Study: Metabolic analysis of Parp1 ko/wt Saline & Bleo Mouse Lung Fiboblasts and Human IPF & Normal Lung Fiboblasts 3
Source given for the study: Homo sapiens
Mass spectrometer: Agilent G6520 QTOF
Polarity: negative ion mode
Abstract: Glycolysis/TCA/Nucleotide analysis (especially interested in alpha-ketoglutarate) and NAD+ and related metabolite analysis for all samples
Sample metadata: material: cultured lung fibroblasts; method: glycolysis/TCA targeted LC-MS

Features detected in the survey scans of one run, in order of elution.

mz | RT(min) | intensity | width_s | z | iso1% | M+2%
263.056 | 9.32 | 6.7e2 | 24 | - | - | -
201.039 | 9.32 | 6.4e2 | 12 | - | - | -
293.167 | 9.32 | 6.3e2 | 29 | - | - | -
122.032 | 9.32 | 6.0e2 | 14 | - | - | -
303.233 | 9.33 | 9.1e2 | 8 | - | - | -
172.955 | 9.33 | 9.1e2 | 7 | - | - | -
197.939 | 9.33 | 8.9e2 | 24 | - | - | -
253.219 | 9.33 | 8.3e2 | 8 | - | - | -
537.002 | 9.33 | 7.6e2 | 16 | - | - | -
828.992 | 9.33 | 6.2e2 | 11 | - | - | -
499.046 | 9.35 | 9.6e2 | 14 | - | - | -
176.987 | 9.35 | 7.7e2 | 29 | - | - | -
1046.004 | 9.35 | 7.6e2 | 10 | - | - | -
269.247 | 9.35 | 7.4e2 | 19 | - | - | -
151.047 | 9.35 | 6.8e2 | 12 | - | - | -
593.978 | 9.35 | 6.1e2 | 12 | - | - | -
298.999 | 9.37 | 1.3e3 | 17 | - | - | -
785.974 | 9.37 | 9.5e2 | 9 | - | - | -
279.230 | 9.37 | 6.8e2 | 30 | - | - | -
299.002 | 9.38 | 1.1e3 | 44 | - | - | -
273.130 | 9.38 | 9.7e2 | 6 | - | - | -
288.973 | 9.38 | 7.7e2 | 23 | - | - | -
171.100 | 9.38 | 7.6e2 | 14 | - | - | -
242.076 | 9.38 | 6.2e2 | 18 | - | - | -
305.022 | 9.40 | 1.1e3 | 7 | - | - | -
325.021 | 9.40 | 6.1e2 | 12 | - | - | -
265.035 | 9.40 | 6.0e2 | 9 | - | - | -
284.268 | 9.43 | 1.3e3 | 32 | - | - | -
241.120 | 9.43 | 1.3e3 | 19 | - | - | -
79.956 | 9.43 | 8.5e2 | 22 | - | - | -
340.994 | 9.43 | 7.0e2 | 10 | - | - | -
999.012 | 9.43 | 6.0e2 | 42 | - | - | -
192.957 | 9.45 | 5.9e2 | 20 | - | - | -
271.082 | 9.47 | 7.8e2 | 18 | - | - | -
179.052 | 9.47 | 6.9e2 | 11 | - | - | -
235.181 | 9.48 | 8.3e2 | 18 | - | - | -
308.031 | 9.52 | 1.5e3 | 28 | - | - | -
193.053 | 9.52 | 1.5e3 | 69 | - | - | -
253.218 | 9.52 | 1.3e3 | 10 | - | - | -
150.933 | 9.52 | 6.8e2 | 28 | - | - | -
305.020 | 9.53 | 1.2e3 | 11 | - | - | -
387.029 | 9.53 | 7.9e2 | 9 | - | - | -
188.095 | 9.55 | 9.3e2 | 15 | - | - | -
897.019 | 9.55 | 6.7e2 | 18 | - | - | -
152.000 | 9.58 | 1.0e3 | 15 | - | - | -
243.039 | 9.58 | 6.5e2 | 11 | - | - | -
330.110 | 9.62 | 7.0e2 | 9 | - | - | -
167.042 | 9.63 | 1.0e3 | 51 | - | - | -
214.145 | 9.63 | 8.6e2 | 12 | - | - | -
174.087 | 9.65 | 1.6e3 | 34 | - | - | -
143.107 | 9.65 | 1.2e3 | 27 | - | - | -
319.026 | 9.65 | 6.6e2 | 12 | - | - | -
1040.313 | 9.65 | 6.2e2 | 11 | - | - | -
259.093 | 9.67 | 1.0e3 | 11 | - | - | -
251.102 | 9.68 | 1.1e3 | 16 | - | - | -
253.216 | 9.68 | 1.0e3 | 43 | - | - | -
223.020 | 9.70 | 8.9e2 | 34 | - | - | -
129.088 | 9.72 | 9.7e2 | 83 | - | - | -
227.067 | 9.73 | 1.5e3 | 27 | - | - | -
287.103 | 9.73 | 7.4e2 | 24 | - | - | -
235.178 | 9.73 | 6.7e2 | 33 | - | - | -
389.048 | 9.73 | 5.9e2 | 5 | - | - | -
245.094 | 9.75 | 1.0e3 | 21 | - | - | -
347.011 | 9.75 | 7.3e2 | 29 | - | - | -
243.036 | 9.75 | 7.1e2 | 9 | - | - | -
131.082 | 9.77 | 1.3e3 | 38 | - | - | -
275.061 | 9.77 | 7.4e2 | 15 | - | - | -
127.153 | 9.78 | 7.9e2 | 15 | - | - | -
208.070 | 9.78 | 7.3e2 | 33 | - | - | -
251.105 | 9.78 | 7.1e2 | 15 | - | - | -
305.019 | 9.85 | 1.2e3 | 35 | - | - | -
330.097 | 9.85 | 9.2e2 | 6 | - | - | -
172.960 | 9.85 | 6.1e2 | 9 | - | - | -
142.024 | 9.85 | 6.1e2 | 12 | - | - | -
215.025 | 9.87 | 1.4e3 | 15 | - | - | -
158.081 | 9.87 | 7.2e2 | 7 | - | - | -
303.230 | 9.87 | 7.1e2 | 13 | - | - | -
761.524 | 9.87 | 7.1e2 | 5 | - | - | -
371.068 | 9.88 | 1.1e3 | 19 | - | - | -
725.518 | 9.90 | 6.3e2 | 20 | - | - | -
497.135 | 9.90 | 5.9e2 | 16 | - | - | -
127.152 | 9.93 | 1.0e3 | 10 | - | - | -
331.086 | 9.93 | 8.9e2 | 19 | - | - | -
204.025 | 9.95 | 6.3e2 | 12 | - | - | -
285.101 | 9.97 | 1.5e3 | 40 | - | - | -
231.132 | 9.97 | 8.2e2 | 16 | - | - | -
332.059 | 9.97 | 8.0e2 | 14 | - | - | -
381.000 | 9.97 | 6.4e2 | 32 | - | - | -
148.066 | 9.97 | 6.4e2 | 19 | - | - | -
242.174 | 9.97 | 6.3e2 | 17 | - | - | -
92.928 | 9.98 | 8.1e2 | 8 | - | - | -
183.017 | 9.98 | 7.2e2 | 9 | - | - | -
387.038 | 10.00 | 1.6e3 | 36 | - | - | -
279.231 | 10.00 | 8.0e2 | 28 | - | - | -
181.035 | 10.02 | 7.0e2 | 4 | - | - | -
403.016 | 10.02 | 7.0e2 | 25 | - | - | -
292.058 | 10.03 | 6.2e2 | 15 | - | - | -
340.990 | 10.03 | 5.9e2 | 16 | - | - | -
84.045 | 10.03 | 5.9e2 | 30 | - | - | -
357.132 | 10.05 | 1.0e3 | 57 | - | - | -
243.038 | 10.05 | 8.8e2 | 21 | - | - | -
142.018 | 10.05 | 7.0e2 | 22 | - | - | -
261.131 | 10.05 | 5.7e2 | 10 | - | - | -
371.071 | 10.07 | 1.1e3 | 26 | - | - | -
204.022 | 10.08 | 9.1e2 | 34 | - | - | -
171.102 | 10.08 | 8.0e2 | 11 | - | - | -
291.128 | 10.10 | 8.4e2 | 29 | - | - | -
187.107 | 10.13 | 9.0e2 | 6 | - | - | -
303.232 | 10.13 | 7.2e2 | 9 | - | - | -
999.012 | 10.13 | 7.1e2 | 13 | - | - | -
603.960 | 10.13 | 6.6e2 | 15 | - | - | -
796.013 | 10.13 | 6.4e2 | 8 | - | - | -
389.042 | 10.13 | 6.1e2 | 35 | - | - | -
183.011 | 10.15 | 6.7e2 | 22 | - | - | -
284.266 | 10.17 | 1.4e3 | 46 | - | - | -
146.174 | 10.20 | 1.1e3 | 39 | - | - | -
319.024 | 10.20 | 8.1e2 | 39 | - | - | -
286.104 | 10.20 | 6.8e2 | 13 | - | - | -
127.153 | 10.22 | 1.0e3 | 11 | - | - | -
272.087 | 10.22 | 7.2e2 | 16 | - | - | -
281.247 | 10.23 | 1.1e3 | 9 | - | - | -
345.011 | 10.23 | 6.8e2 | 21 | - | - | -
882.020 | 10.23 | 6.4e2 | 26 | - | - | -
968.996 | 10.23 | 6.1e2 | 38 | - | - | -
269.249 | 10.25 | 6.6e2 | 7 | - | - | -
143.107 | 10.27 | 1.3e3 | 57 | - | - | -
365.134 | 10.30 | 1.0e3 | 37 | - | - | -
299.002 | 10.30 | 1.0e3 | 20 | - | - | -
261.132 | 10.30 | 8.3e2 | 10 | - | - | -
176.990 | 10.30 | 6.5e2 | 19 | - | - | -
252.088 | 10.33 | 7.2e2 | 23 | - | - | -
199.170 | 10.33 | 6.4e2 | 14 | - | - | -
1045.997 | 10.33 | 5.9e2 | 19 | - | - | -
173.091 | 10.33 | 5.8e2 | 7 | - | - | -
725.530 | 10.33 | 5.7e2 | 30 | - | - | -
1007.993 | 10.35 | 9.3e2 | 59 | - | - | -
260.979 | 10.38 | 7.8e2 | 23 | - | - | -
215.031 | 10.38 | 6.1e2 | 19 | - | - | -
74.024 | 10.40 | 1.4e3 | 22 | - | - | -
728.993 | 10.40 | 9.4e2 | 37 | - | - | -
262.061 | 10.40 | 5.8e2 | 13 | - | - | -
305.248 | 10.43 | 5.9e2 | 24 | - | - | -
305.019 | 10.45 | 1.0e3 | 12 | - | - | -
264.111 | 10.45 | 5.9e2 | 8 | - | - | -
897.017 | 10.47 | 5.9e2 | 34 | - | - | -
258.146 | 10.50 | 1.2e3 | 27 | - | - | -
161.992 | 10.50 | 8.6e2 | 15 | - | - | -
261.130 | 10.50 | 7.3e2 | 6 | - | - | -
250.038 | 10.50 | 6.5e2 | 14 | - | - | -
180.060 | 10.50 | 6.0e2 | 13 | - | - | -
263.051 | 10.52 | 1.5e3 | 21 | - | - | -
176.040 | 10.52 | 9.2e2 | 21 | - | - | -
253.214 | 10.52 | 8.2e2 | 13 | - | - | -
364.123 | 10.52 | 7.0e2 | 13 | - | - | -
171.101 | 10.52 | 6.3e2 | 17 | - | - | -
1080.009 | 10.52 | 6.0e2 | 50 | - | - | -
345.090 | 10.55 | 9.2e2 | 20 | - | - | -
339.032 | 10.57 | 1.2e3 | 19 | - | - | -
173.091 | 10.57 | 9.6e2 | 20 | - | - | -
104.033 | 10.57 | 7.3e2 | 19 | - | - | -
327.015 | 10.57 | 6.8e2 | 16 | - | - | -
210.930 | 10.57 | 5.8e2 | 16 | - | - | -
248.041 | 10.58 | 1.5e3 | 13 | - | - | -
262.057 | 10.58 | 7.2e2 | 14 | - | - | -
208.934 | 10.60 | 1.3e3 | 21 | - | - | -
136.891 | 10.60 | 6.8e2 | 35 | - | - | -
121.035 | 10.62 | 6.9e2 | 8 | - | - | -
373.205 | 10.62 | 6.2e2 | 12 | - | - | -
470.250 | 10.62 | 5.9e2 | 7 | - | - | -
1046.008 | 10.62 | 5.8e2 | 28 | - | - | -
1034.988 | 10.63 | 6.9e2 | 95 | - | - | -
264.106 | 10.63 | 6.2e2 | 14 | - | - | -
426.165 | 10.65 | 6.6e2 | 6 | - | - | -
186.111 | 10.67 | 1.6e3 | 10 | - | - | -
304.097 | 10.67 | 1.4e3 | 14 | - | - | -
274.051 | 10.67 | 1.4e3 | 25 | - | - | -
116.972 | 10.68 | 1.4e3 | 45 | - | - | -
316.062 | 10.68 | 7.0e2 | 13 | - | - | -
267.143 | 10.68 | 6.7e2 | 10 | - | - | -
364.914 | 10.68 | 6.4e2 | 11 | - | - | -
114.051 | 10.68 | 5.8e2 | 9 | - | - | -
192.033 | 10.70 | 1.1e3 | 21 | - | - | -
285.099 | 10.70 | 9.6e2 | 5 | - | - | -
226.968 | 10.70 | 7.1e2 | 9 | - | - | -
757.977 | 10.70 | 6.3e2 | 34 | - | - | -
279.230 | 10.70 | 5.8e2 | 15 | - | - | -
217.063 | 10.72 | 1.3e3 | 5 | - | - | -
301.119 | 10.72 | 6.8e2 | 8 | - | - | -
402.964 | 10.72 | 6.1e2 | 8 | - | - | -
304.945 | 10.72 | 6.0e2 | 11 | - | - | -
277.068 | 10.73 | 7.6e2 | 8 | - | - | -
280.975 | 10.75 | 1.3e3 | 10 | - | - | -
994.027 | 10.75 | 6.9e2 | 23 | - | - | -
335.076 | 10.77 | 8.7e2 | 11 | - | - | -
405.070 | 10.77 | 7.9e2 | 17 | - | - | -
323.097 | 10.77 | 6.7e2 | 8 | - | - | -
156.065 | 10.77 | 5.9e2 | 13 | - | - | -
884.004 | 10.78 | 5.9e2 | 41 | - | - | -
910.030 | 10.82 | 1.3e3 | 16 | - | - | -
171.099 | 10.82 | 6.1e2 | 22 | - | - | -
